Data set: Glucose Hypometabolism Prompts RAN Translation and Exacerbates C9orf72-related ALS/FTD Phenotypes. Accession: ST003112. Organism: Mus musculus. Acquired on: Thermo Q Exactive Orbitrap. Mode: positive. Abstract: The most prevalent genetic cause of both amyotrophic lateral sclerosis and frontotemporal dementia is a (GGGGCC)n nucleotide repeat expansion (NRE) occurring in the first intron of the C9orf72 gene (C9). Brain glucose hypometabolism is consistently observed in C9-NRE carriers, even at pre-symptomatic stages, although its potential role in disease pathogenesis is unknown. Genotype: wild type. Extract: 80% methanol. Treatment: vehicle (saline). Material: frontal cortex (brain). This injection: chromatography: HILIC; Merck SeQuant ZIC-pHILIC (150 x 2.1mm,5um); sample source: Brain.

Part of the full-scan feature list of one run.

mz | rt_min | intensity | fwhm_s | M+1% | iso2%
640.402 | 1.92 | 2.8e5 | 12 | 83 | -
885.547 | 1.92 | 2.4e5 | 13 | 92 | -
951.587 | 1.92 | 6.5e4 | 13 | 89 | -
398.240 | 1.92 | 6.4e4 | 17 | - | -
76.380 | 1.92 | 5.6e4 | 12 | - | -
78.826 | 1.92 | 4.5e4 | 12 | - | -
974.102 | 1.92 | 4.2e4 | 12 | - | -
518.081 | 1.92 | 4.2e4 | 13 | - | -
424.325 | 1.92 | 4.0e4 | 13 | - | -
500.377 | 1.92 | 3.9e4 | 10 | - | -
83.773 | 1.92 | 3.1e4 | 12 | - | -
540.094 | 1.92 | 3.0e4 | 8 | - | -
78.881 | 1.92 | 3.0e4 | 12 | - | -
392.253 | 1.92 | 2.9e4 | 10 | - | -
81.327 | 1.92 | 2.8e4 | 7 | - | -
86.219 | 1.92 | 2.7e4 | 12 | - | -
88.609 | 1.92 | 2.7e4 | 12 | - | -
391.283 | 1.94 | 2.8e5 | 5 | 27 | -
434.947 | 1.94 | 2.3e5 | 5 | 73 | -
536.164 | 1.94 | 1.9e5 | 5 | 46 | -
102.091 | 1.94 | 1.7e5 | 5 | - | -
136.021 | 1.94 | 1.2e5 | 5 | - | -
213.159 | 1.94 | 1.2e5 | 9 | - | -
610.182 | 1.94 | 1.1e5 | 14 | 44 | -
507.074 | 1.94 | 9.1e4 | 13 | - | -
622.895 | 1.94 | 8.1e4 | 16 | - | -
495.817 | 1.94 | 7.2e4 | 9 | - | -
506.823 | 1.94 | 6.9e4 | 9 | 60 | -
684.429 | 1.94 | 6.7e4 | 13 | 98 | -
684.201 | 1.94 | 5.3e4 | 30 | - | -
253.179 | 1.94 | 5.0e4 | 14 | - | -
685.201 | 1.94 | 3.9e4 | 13 | - | -
221.153 | 1.94 | 3.9e4 | 13 | - | -
349.257 | 1.94 | 3.6e4 | 13 | - | -
421.316 | 1.94 | 2.9e4 | 10 | - | -
88.665 | 1.94 | 2.3e4 | 9 | - | -
195.137 | 1.96 | 3.1e5 | 14 | - | -
688.935 | 1.96 | 1.2e5 | 20 | - | -
286.273 | 1.96 | 8.7e4 | 20 | - | -
387.192 | 1.96 | 7.9e4 | 20 | - | -
